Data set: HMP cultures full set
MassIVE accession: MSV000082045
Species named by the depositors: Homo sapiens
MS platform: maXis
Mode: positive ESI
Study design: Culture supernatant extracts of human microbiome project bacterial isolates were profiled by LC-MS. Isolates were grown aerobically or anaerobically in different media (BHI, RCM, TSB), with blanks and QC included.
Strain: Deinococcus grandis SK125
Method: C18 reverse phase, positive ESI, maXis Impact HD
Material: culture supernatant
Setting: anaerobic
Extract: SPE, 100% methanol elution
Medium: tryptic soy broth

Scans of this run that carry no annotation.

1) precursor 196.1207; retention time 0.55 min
120.080 (1.000)
147.113 (0.138)
84.080 (0.133)
196.120 (0.072)
129.102 (0.064)
101.103 (0.063)
110.071 (0.056)
154.973 (0.053)
123.082 (0.045)
179.077 (0.044)
98.049 (0.043)
148.117 (0.043)
130.088 (0.042)
138.071 (0.040)
135.091 (0.039)
85.085 (0.038)
103.068 (0.038)
93.070 (0.032)
98.982 (0.032)
155.077 (0.032)
95.059 (0.031)
121.076 (0.031)

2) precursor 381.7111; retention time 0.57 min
136.075 (1.000)
129.101 (0.352)
181.097 (0.235)
215.140 (0.223)
147.044 (0.199)
240.135 (0.136)
91.056 (0.134)
119.048 (0.128)
381.711 (0.125)
84.042 (0.124)
239.152 (0.119)
84.081 (0.081)
128.082 (0.072)
110.069 (0.069)
129.065 (0.062)
343.234 (0.062)
300.179 (0.061)
292.127 (0.056)
181.063 (0.055)
183.101 (0.050)
275.103 (0.050)
283.149 (0.050)

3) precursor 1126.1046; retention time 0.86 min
205.097 (1.000)
188.070 (0.709)
922.010 (0.307)
206.101 (0.131)
923.016 (0.090)
146.056 (0.075)
789.987 (0.055)
189.073 (0.049)
159.096 (0.042)
229.924 (0.038)
203.053 (0.030)
144.084 (0.029)
575.477 (0.025)
944.026 (0.025)
209.075 (0.022)
299.934 (0.022)
339.941 (0.022)
621.640 (0.022)
862.690 (0.021)

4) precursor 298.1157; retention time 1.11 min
255.078 (1.000)
291.139 (0.914)
199.956 (0.886)
91.056 (0.857)
139.080 (0.800)
87.049 (0.743)
129.101 (0.743)
180.992 (0.743)
105.071 (0.715)
256.260 (0.715)
102.054 (0.686)
197.126 (0.686)
141.097 (0.658)
245.917 (0.658)
274.173 (0.658)
185.084 (0.629)
123.080 (0.600)
144.951 (0.572)
231.935 (0.572)
196.044 (0.543)
120.081 (0.514)
281.234 (0.514)

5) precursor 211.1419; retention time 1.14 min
211.144 (1.000)
120.079 (0.128)
183.137 (0.110)
163.053 (0.107)
79.055 (0.100)
122.969 (0.100)
155.082 (0.093)
153.057 (0.090)
93.064 (0.086)
125.986 (0.086)
111.081 (0.079)
114.092 (0.079)
154.075 (0.079)
140.022 (0.072)
194.129 (0.072)
98.058 (0.069)
175.096 (0.069)
139.959 (0.059)
107.054 (0.055)

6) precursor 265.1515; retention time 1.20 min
120.079 (1.000)
121.089 (0.122)
244.164 (0.122)
263.141 (0.082)
255.138 (0.077)
172.060 (0.071)
110.071 (0.067)
111.045 (0.067)
255.928 (0.060)
130.086 (0.058)
149.007 (0.056)
84.044 (0.054)
142.084 (0.052)
160.096 (0.052)
239.040 (0.052)
229.084 (0.051)
120.108 (0.047)
118.085 (0.045)
220.132 (0.045)
133.099 (0.043)
86.095 (0.039)
87.023 (0.039)

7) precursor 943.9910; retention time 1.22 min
943.991 (1.000)
395.197 (0.101)
594.389 (0.088)
338.389 (0.085)
465.326 (0.085)
305.144 (0.082)
640.786 (0.082)
411.403 (0.077)
433.297 (0.066)
612.724 (0.066)
268.121 (0.063)
490.839 (0.060)
271.067 (0.058)
416.852 (0.055)
473.200 (0.055)
577.465 (0.055)
755.937 (0.055)
773.875 (0.052)
221.145 (0.049)
253.018 (0.049)
511.797 (0.049)
578.065 (0.049)

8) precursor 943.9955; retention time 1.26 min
943.992 (1.000)
435.053 (0.154)
539.375 (0.145)
520.302 (0.136)
532.372 (0.131)
592.929 (0.131)
934.040 (0.131)
202.993 (0.113)
437.119 (0.113)
676.477 (0.113)
405.145 (0.109)
484.821 (0.109)
804.458 (0.109)
337.907 (0.104)
373.052 (0.100)
580.276 (0.100)
203.058 (0.095)
583.018 (0.095)
688.091 (0.095)
798.985 (0.095)
248.922 (0.091)
438.031 (0.091)

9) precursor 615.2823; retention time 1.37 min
615.286 (1.000)
247.109 (0.394)
316.873 (0.156)
587.160 (0.142)
354.656 (0.138)
327.004 (0.135)
556.247 (0.135)
333.051 (0.131)
369.174 (0.128)
356.077 (0.121)
484.085 (0.106)
342.118 (0.103)
124.006 (0.096)
372.048 (0.092)
434.015 (0.092)
150.056 (0.089)
243.042 (0.089)
245.042 (0.089)
355.159 (0.089)
399.133 (0.089)
472.078 (0.089)
90.972 (0.085)

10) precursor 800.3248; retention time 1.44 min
280.097 (1.000)
335.089 (0.795)
363.086 (0.791)
283.105 (0.715)
317.081 (0.547)
410.154 (0.440)
345.076 (0.439)
410.659 (0.338)
299.067 (0.327)
364.086 (0.265)
284.109 (0.152)
559.195 (0.146)
560.185 (0.100)
605.193 (0.100)
336.087 (0.099)
261.123 (0.093)
365.088 (0.081)
411.155 (0.078)
541.193 (0.075)
542.197 (0.069)
346.070 (0.054)
318.090 (0.053)

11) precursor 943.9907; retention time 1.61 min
943.995 (1.000)
281.861 (0.106)
687.602 (0.068)
528.219 (0.066)
599.937 (0.066)
484.165 (0.063)
671.196 (0.063)
442.039 (0.061)
481.536 (0.061)
414.473 (0.059)
323.138 (0.054)
389.111 (0.054)
407.028 (0.054)
683.541 (0.054)
294.953 (0.052)
445.957 (0.052)
697.960 (0.052)
765.724 (0.052)
500.305 (0.050)
261.952 (0.048)
626.799 (0.048)
757.959 (0.045)

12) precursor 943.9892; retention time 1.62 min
943.989 (1.000)
659.885 (0.070)
221.116 (0.064)
813.544 (0.056)
570.820 (0.054)
660.196 (0.054)
802.975 (0.054)
736.805 (0.050)
921.351 (0.050)
351.995 (0.048)
570.257 (0.048)
345.102 (0.044)
808.928 (0.044)
554.725 (0.042)
579.462 (0.042)
672.776 (0.042)
729.786 (0.042)
940.991 (0.042)
369.137 (0.040)
921.887 (0.040)
174.030 (0.038)
227.926 (0.038)

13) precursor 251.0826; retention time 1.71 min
251.085 (1.000)
120.081 (0.167)
105.068 (0.113)
156.974 (0.100)
207.128 (0.096)
86.103 (0.093)
195.045 (0.093)
157.066 (0.087)
156.074 (0.077)
234.129 (0.074)
175.103 (0.068)
234.939 (0.068)
204.126 (0.064)
221.062 (0.061)
185.102 (0.055)
115.948 (0.051)
202.866 (0.051)
249.137 (0.048)
216.940 (0.042)
193.081 (0.039)

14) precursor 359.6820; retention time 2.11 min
188.094 (1.000)
84.081 (0.958)
272.135 (0.695)
357.726 (0.568)
219.047 (0.558)
316.185 (0.547)
255.063 (0.537)
337.010 (0.526)
129.105 (0.516)
104.052 (0.432)
202.099 (0.432)
86.095 (0.421)
136.079 (0.389)
231.110 (0.389)
203.091 (0.379)
249.084 (0.379)
120.082 (0.347)
213.127 (0.347)
293.149 (0.347)
186.964 (0.337)
202.084 (0.337)
293.179 (0.337)

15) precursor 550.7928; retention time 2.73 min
230.113 (1.000)
136.075 (0.280)
365.219 (0.213)
155.081 (0.197)
235.144 (0.158)
217.133 (0.150)
183.150 (0.131)
337.223 (0.119)
245.126 (0.106)
263.139 (0.104)
231.099 (0.103)
213.089 (0.094)
120.080 (0.077)
127.086 (0.057)
133.060 (0.052)
399.202 (0.050)
252.133 (0.044)
86.096 (0.040)
240.170 (0.038)
360.190 (0.038)
366.223 (0.036)
211.144 (0.035)

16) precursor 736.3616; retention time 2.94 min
736.361 (1.000)
607.348 (0.055)
245.115 (0.040)
169.134 (0.039)
457.726 (0.039)
310.138 (0.037)
480.240 (0.037)
229.156 (0.036)
479.740 (0.032)
536.779 (0.031)
215.141 (0.029)
352.134 (0.028)
244.130 (0.028)
465.215 (0.027)
514.252 (0.027)
458.230 (0.027)
536.272 (0.027)
440.244 (0.025)
600.800 (0.024)
397.162 (0.024)
496.227 (0.023)
197.126 (0.023)

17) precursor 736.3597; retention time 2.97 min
736.354 (1.000)
326.172 (0.257)
86.095 (0.254)
508.275 (0.235)
734.424 (0.228)
666.024 (0.217)
211.129 (0.202)
84.046 (0.198)
229.151 (0.198)
258.080 (0.198)
130.064 (0.195)
177.103 (0.195)
308.204 (0.191)
326.204 (0.169)
230.112 (0.162)
323.135 (0.162)
269.118 (0.158)
286.176 (0.158)
408.176 (0.158)
650.372 (0.158)
244.121 (0.154)
299.076 (0.154)

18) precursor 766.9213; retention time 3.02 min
508.277 (1.000)
344.181 (0.981)
607.344 (0.597)
583.324 (0.559)
409.209 (0.378)
169.133 (0.359)
509.280 (0.252)
608.349 (0.230)
381.213 (0.223)
310.141 (0.206)
584.326 (0.193)
227.102 (0.189)
345.184 (0.159)
455.265 (0.154)
217.133 (0.133)
342.184 (0.130)
480.282 (0.127)
245.127 (0.125)
120.080 (0.105)
197.129 (0.102)
410.211 (0.091)
292.129 (0.091)

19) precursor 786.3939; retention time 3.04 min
786.392 (1.000)
360.193 (0.300)
361.191 (0.257)
263.136 (0.224)
183.151 (0.188)
229.149 (0.178)
245.119 (0.178)
120.080 (0.160)
195.115 (0.150)
783.332 (0.150)
336.189 (0.142)
370.164 (0.142)
784.359 (0.140)
246.117 (0.137)
206.108 (0.130)
326.209 (0.130)
382.191 (0.117)
782.402 (0.115)
360.230 (0.107)
378.154 (0.107)
550.784 (0.104)
120.056 (0.102)

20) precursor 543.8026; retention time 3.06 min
229.155 (1.000)
116.071 (0.874)
498.493 (0.620)
233.137 (0.509)
507.504 (0.506)
120.056 (0.285)
117.071 (0.248)
473.267 (0.248)
451.490 (0.221)
261.139 (0.199)
498.987 (0.190)
115.051 (0.163)
230.160 (0.156)
74.933 (0.135)
279.140 (0.135)
245.132 (0.129)
215.137 (0.126)
227.119 (0.117)
211.121 (0.114)
251.139 (0.114)
169.138 (0.110)
223.151 (0.107)

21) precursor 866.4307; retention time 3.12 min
344.183 (1.000)
223.144 (0.647)
251.139 (0.617)
523.259 (0.530)
279.134 (0.423)
180.101 (0.251)
866.434 (0.247)
376.183 (0.214)
224.150 (0.183)
345.184 (0.180)
524.260 (0.137)
749.355 (0.125)
227.101 (0.123)
199.110 (0.118)
229.114 (0.112)
346.189 (0.082)
495.260 (0.082)
252.139 (0.077)
280.136 (0.073)
182.126 (0.071)
152.069 (0.056)
326.171 (0.056)

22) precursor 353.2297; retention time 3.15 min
353.226 (1.000)
351.217 (0.332)
351.177 (0.233)
304.109 (0.214)
307.095 (0.202)
264.031 (0.137)
218.079 (0.130)
165.072 (0.126)
98.986 (0.122)
193.071 (0.122)
121.993 (0.107)
291.130 (0.099)
327.029 (0.095)
219.063 (0.092)
231.076 (0.092)
258.042 (0.092)
267.010 (0.088)
284.926 (0.088)
184.947 (0.084)
230.051 (0.084)
333.144 (0.084)
77.006 (0.080)

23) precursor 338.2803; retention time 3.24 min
338.277 (1.000)
226.145 (0.221)
302.863 (0.080)
310.283 (0.075)
97.991 (0.073)
166.129 (0.068)
275.081 (0.065)
249.179 (0.063)
282.097 (0.060)
293.171 (0.058)
155.082 (0.055)
157.016 (0.055)
208.069 (0.055)
227.144 (0.055)
236.067 (0.055)
328.151 (0.055)
154.128 (0.050)
193.139 (0.050)
250.887 (0.050)
276.152 (0.050)
312.995 (0.050)
142.080 (0.048)

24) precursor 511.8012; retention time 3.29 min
254.211 (1.000)
230.112 (0.750)
142.086 (0.415)
401.279 (0.163)
429.267 (0.133)
213.087 (0.113)
231.116 (0.095)
255.215 (0.093)
143.085 (0.064)
337.228 (0.059)
365.219 (0.050)
183.150 (0.043)
252.137 (0.038)
257.120 (0.037)
402.286 (0.033)
133.061 (0.032)
509.402 (0.029)
247.091 (0.028)
430.274 (0.026)
211.148 (0.025)
223.015 (0.024)
202.119 (0.023)

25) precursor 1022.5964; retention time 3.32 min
254.211 (1.000)
1022.592 (0.318)
142.085 (0.197)
255.217 (0.154)
337.224 (0.152)
594.333 (0.085)
155.082 (0.083)
365.219 (0.080)
183.147 (0.066)
252.132 (0.065)
230.116 (0.060)
429.274 (0.047)
401.285 (0.044)
402.287 (0.044)
143.090 (0.039)
595.330 (0.038)
338.227 (0.037)
230.094 (0.032)
256.215 (0.027)
240.173 (0.022)
252.159 (0.022)
584.339 (0.021)

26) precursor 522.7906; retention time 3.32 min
254.212 (1.000)
522.789 (0.610)
514.282 (0.454)
142.087 (0.287)
514.779 (0.235)
451.491 (0.195)
132.084 (0.177)
429.277 (0.177)
437.225 (0.162)
143.090 (0.159)
229.142 (0.128)
230.112 (0.125)
373.224 (0.125)
252.125 (0.113)
217.067 (0.110)
166.129 (0.104)
458.485 (0.104)
253.117 (0.101)
502.251 (0.101)
494.952 (0.098)
359.211 (0.094)
226.121 (0.091)

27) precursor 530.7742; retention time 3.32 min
530.771 (1.000)
522.252 (0.504)
522.762 (0.492)
486.268 (0.415)
142.087 (0.248)
523.781 (0.183)
127.087 (0.146)
216.056 (0.146)
387.687 (0.146)
245.981 (0.142)
270.157 (0.142)
168.041 (0.134)
373.194 (0.134)
523.959 (0.134)
294.147 (0.130)
419.006 (0.130)
382.184 (0.126)
393.170 (0.126)
394.699 (0.126)
475.258 (0.126)
507.223 (0.126)
171.072 (0.122)

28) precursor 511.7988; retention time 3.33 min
230.114 (1.000)
254.210 (0.755)
142.088 (0.283)
337.227 (0.210)
429.276 (0.206)
255.219 (0.139)
231.111 (0.137)
155.080 (0.136)
401.283 (0.111)
338.224 (0.098)
213.086 (0.092)
430.278 (0.076)
216.151 (0.055)
365.205 (0.047)
402.282 (0.047)
429.041 (0.044)
133.062 (0.040)
233.125 (0.040)
88.038 (0.038)
131.005 (0.035)
367.179 (0.034)
402.984 (0.034)

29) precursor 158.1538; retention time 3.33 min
158.155 (1.000)
106.995 (0.118)
125.002 (0.084)
89.933 (0.072)
92.944 (0.069)
116.976 (0.069)
102.093 (0.061)
97.991 (0.055)
113.964 (0.052)
146.961 (0.040)

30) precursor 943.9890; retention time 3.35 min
943.987 (1.000)
588.295 (0.252)
344.183 (0.232)
245.132 (0.151)
256.227 (0.142)
199.103 (0.119)
810.003 (0.119)
568.812 (0.116)
183.103 (0.107)
592.418 (0.101)
660.853 (0.101)
715.024 (0.101)
140.134 (0.096)
574.537 (0.093)
126.096 (0.090)
144.101 (0.090)
258.225 (0.090)
630.756 (0.090)
694.346 (0.090)
107.964 (0.087)
230.105 (0.084)
344.978 (0.084)

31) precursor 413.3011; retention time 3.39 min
254.211 (1.000)
413.300 (0.843)
142.083 (0.686)
82.066 (0.175)
222.008 (0.136)
143.088 (0.119)
241.169 (0.105)
327.911 (0.101)
357.200 (0.101)
163.103 (0.098)
301.168 (0.098)
359.047 (0.098)
358.712 (0.087)
152.895 (0.084)
174.124 (0.084)
185.008 (0.080)
276.080 (0.080)
197.010 (0.077)
355.115 (0.073)
401.160 (0.073)
338.911 (0.070)
87.101 (0.066)

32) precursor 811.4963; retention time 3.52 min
254.211 (1.000)
811.495 (0.667)
142.085 (0.234)
383.229 (0.186)
255.214 (0.171)
229.153 (0.074)
429.276 (0.054)
430.280 (0.046)
384.236 (0.039)
155.081 (0.036)
143.091 (0.035)

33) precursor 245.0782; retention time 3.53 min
245.081 (1.000)
223.015 (0.124)
128.058 (0.109)
169.088 (0.109)
186.999 (0.109)
184.943 (0.087)
166.093 (0.076)
174.000 (0.062)
227.102 (0.058)
215.056 (0.055)

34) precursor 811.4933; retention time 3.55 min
254.211 (1.000)
811.496 (0.559)
383.224 (0.196)
142.085 (0.183)
255.218 (0.156)
430.284 (0.137)
229.152 (0.122)
289.994 (0.091)
383.999 (0.091)
539.338 (0.089)
401.289 (0.087)
807.996 (0.080)
310.160 (0.076)
429.276 (0.072)
353.281 (0.070)
700.967 (0.070)
588.195 (0.065)
215.983 (0.063)
694.043 (0.063)
324.178 (0.061)
646.096 (0.061)
83.022 (0.059)

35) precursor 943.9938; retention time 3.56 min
943.991 (1.000)
441.379 (0.427)
423.365 (0.275)
221.193 (0.205)
442.385 (0.171)
599.398 (0.147)
129.052 (0.141)
147.062 (0.128)
424.370 (0.117)
343.137 (0.109)
206.193 (0.101)
101.023 (0.099)
159.114 (0.091)
779.102 (0.083)
220.922 (0.077)
308.962 (0.077)
205.159 (0.075)
167.008 (0.072)
551.431 (0.072)
727.281 (0.072)
281.072 (0.069)
425.378 (0.069)

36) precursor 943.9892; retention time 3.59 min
943.987 (1.000)
173.014 (0.166)
474.069 (0.166)
560.027 (0.161)
763.527 (0.161)
583.930 (0.156)
525.606 (0.151)
346.867 (0.146)
496.132 (0.146)
155.046 (0.141)
431.030 (0.141)
585.857 (0.141)
708.524 (0.141)
813.769 (0.141)
654.904 (0.136)
425.370 (0.131)
732.908 (0.131)
112.987 (0.126)
341.181 (0.126)
237.121 (0.121)
482.783 (0.121)
799.001 (0.121)

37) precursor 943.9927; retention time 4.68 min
943.993 (1.000)
721.963 (0.125)
692.678 (0.113)
179.105 (0.109)
389.203 (0.102)
437.128 (0.102)
699.300 (0.094)
611.836 (0.091)
638.860 (0.091)
713.817 (0.091)
354.014 (0.087)
400.070 (0.087)
407.986 (0.087)
854.852 (0.087)
356.808 (0.083)
415.764 (0.083)
558.886 (0.079)
941.381 (0.079)
365.821 (0.076)
876.636 (0.076)
795.666 (0.072)
827.073 (0.072)

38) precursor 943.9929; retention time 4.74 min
944.003 (1.000)
462.438 (0.163)
80.952 (0.141)
374.353 (0.103)
392.187 (0.103)
691.846 (0.103)
893.842 (0.103)
157.121 (0.099)
327.750 (0.095)
541.602 (0.095)
752.330 (0.095)
807.174 (0.095)
399.756 (0.091)
830.539 (0.091)
320.919 (0.087)
640.369 (0.087)
384.805 (0.084)
398.901 (0.084)
572.503 (0.084)
588.770 (0.084)
759.839 (0.084)
822.765 (0.084)

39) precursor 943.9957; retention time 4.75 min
943.994 (1.000)
727.784 (0.103)
940.479 (0.101)
598.945 (0.085)
771.969 (0.082)
533.786 (0.080)
783.893 (0.077)
835.911 (0.077)
723.819 (0.072)
702.789 (0.066)
840.695 (0.066)
178.122 (0.064)
203.080 (0.064)
382.920 (0.064)
604.836 (0.064)
940.993 (0.064)
543.706 (0.061)
602.033 (0.061)
718.077 (0.061)
848.865 (0.058)
297.920 (0.056)
338.871 (0.056)

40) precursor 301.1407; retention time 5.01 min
301.144 (1.000)
299.166 (0.143)
225.990 (0.119)
261.049 (0.115)
278.055 (0.115)
80.949 (0.101)
160.038 (0.098)
186.097 (0.098)
200.941 (0.098)
227.091 (0.098)
113.061 (0.094)
241.103 (0.084)
224.031 (0.073)
260.944 (0.073)
162.008 (0.070)
253.975 (0.070)
171.113 (0.066)
200.985 (0.066)
263.933 (0.066)
171.007 (0.063)
196.861 (0.056)

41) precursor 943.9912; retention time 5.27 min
943.990 (1.000)
168.034 (0.161)
282.103 (0.126)
887.088 (0.123)
639.787 (0.117)
578.956 (0.110)
261.821 (0.088)
460.829 (0.073)
642.860 (0.073)
883.020 (0.073)
476.239 (0.069)
678.965 (0.069)
117.037 (0.066)
591.646 (0.066)
297.130 (0.063)
642.681 (0.063)
876.089 (0.063)
259.088 (0.060)
398.938 (0.060)
449.704 (0.060)
941.984 (0.060)
135.003 (0.057)

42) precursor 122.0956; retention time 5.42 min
105.070 (1.000)
122.093 (0.548)
79.056 (0.124)
106.072 (0.083)
95.049 (0.062)

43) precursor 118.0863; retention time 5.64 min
118.087 (1.000)
96.020 (0.106)

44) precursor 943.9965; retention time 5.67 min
943.987 (1.000)
430.913 (0.115)
162.056 (0.079)
281.132 (0.079)
795.700 (0.079)
148.899 (0.076)
778.348 (0.076)
895.888 (0.076)
404.894 (0.074)
717.817 (0.074)
831.005 (0.071)
213.041 (0.065)
293.095 (0.065)
530.993 (0.065)
115.032 (0.062)
401.869 (0.062)
415.887 (0.062)
750.904 (0.062)
300.840 (0.059)
701.979 (0.059)
824.753 (0.059)
857.117 (0.059)

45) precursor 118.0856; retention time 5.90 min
118.085 (1.000)
94.944 (0.044)

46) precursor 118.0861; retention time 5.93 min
118.088 (1.000)
76.938 (0.076)
103.942 (0.053)
115.964 (0.053)
112.947 (0.051)

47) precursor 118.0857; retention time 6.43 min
118.084 (1.000)
98.019 (0.174)
105.016 (0.150)
107.022 (0.095)
104.938 (0.091)
76.928 (0.087)
102.949 (0.063)
94.943 (0.055)

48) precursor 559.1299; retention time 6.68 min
559.130 (1.000)
209.021 (0.067)
226.041 (0.065)
208.994 (0.058)
301.215 (0.054)
365.853 (0.054)
382.986 (0.052)
195.081 (0.050)
123.969 (0.048)
263.143 (0.048)
92.061 (0.047)
377.892 (0.047)
97.005 (0.045)
267.105 (0.043)
341.174 (0.043)
372.099 (0.043)
538.089 (0.043)
224.045 (0.041)
309.003 (0.041)
227.034 (0.039)
395.982 (0.039)
213.911 (0.037)

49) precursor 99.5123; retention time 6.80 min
97.009 (1.000)
88.998 (0.155)
88.014 (0.130)
79.998 (0.112)
88.002 (0.105)
89.948 (0.097)
97.116 (0.090)
97.031 (0.083)
89.070 (0.040)

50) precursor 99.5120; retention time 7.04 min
97.008 (1.000)
88.003 (0.512)
98.004 (0.304)
89.001 (0.121)

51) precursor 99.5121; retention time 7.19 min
97.008 (1.000)
88.006 (0.471)
79.018 (0.159)
83.070 (0.125)
87.949 (0.115)
98.004 (0.115)
83.088 (0.106)

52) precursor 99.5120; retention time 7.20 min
97.010 (1.000)
88.002 (0.377)
98.005 (0.349)
80.971 (0.108)
81.957 (0.084)

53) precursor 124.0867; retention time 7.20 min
124.085 (1.000)
84.064 (0.066)
116.976 (0.048)
115.962 (0.039)

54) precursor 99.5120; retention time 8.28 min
97.010 (1.000)
88.002 (0.173)
83.085 (0.066)

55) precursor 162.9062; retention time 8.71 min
119.061 (1.000)
119.008 (0.837)
110.093 (0.721)
146.075 (0.674)
139.049 (0.628)
162.909 (0.558)
133.973 (0.488)
81.054 (0.465)
106.064 (0.442)

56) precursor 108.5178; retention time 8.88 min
97.010 (1.000)
98.013 (0.724)

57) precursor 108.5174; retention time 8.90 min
98.008 (1.000)

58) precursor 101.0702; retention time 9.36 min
101.071 (1.000)
98.007 (0.119)

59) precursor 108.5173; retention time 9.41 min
98.007 (1.000)

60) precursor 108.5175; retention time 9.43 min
98.008 (1.000)
92.048 (0.767)
88.005 (0.600)

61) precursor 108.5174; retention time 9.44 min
108.081 (1.000)
108.111 (0.286)

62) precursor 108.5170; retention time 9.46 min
108.057 (1.000)
108.079 (0.636)
107.968 (0.523)
109.012 (0.341)

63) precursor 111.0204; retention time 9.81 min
97.010 (1.000)
88.005 (0.551)
106.016 (0.354)
89.002 (0.220)
88.082 (0.185)
98.007 (0.173)
87.003 (0.138)
79.003 (0.118)
105.990 (0.102)
104.942 (0.098)
79.997 (0.094)
99.016 (0.094)
109.017 (0.083)
107.012 (0.075)
78.989 (0.051)

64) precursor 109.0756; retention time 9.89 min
109.075 (1.000)
97.010 (0.165)

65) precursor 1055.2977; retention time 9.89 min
355.070 (1.000)
239.096 (0.676)
299.059 (0.645)
149.044 (0.476)
429.092 (0.468)
357.069 (0.401)
503.108 (0.279)
225.044 (0.274)
356.075 (0.261)
504.108 (0.221)
147.065 (0.200)
373.087 (0.198)
1055.300 (0.188)
300.065 (0.185)
221.087 (0.181)
505.096 (0.169)
240.096 (0.167)
281.051 (0.166)
167.056 (0.156)
285.010 (0.154)
415.044 (0.153)
295.101 (0.139)

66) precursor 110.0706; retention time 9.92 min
110.072 (1.000)
97.011 (0.151)
106.016 (0.099)
83.058 (0.054)
93.045 (0.052)
94.065 (0.043)
89.002 (0.041)
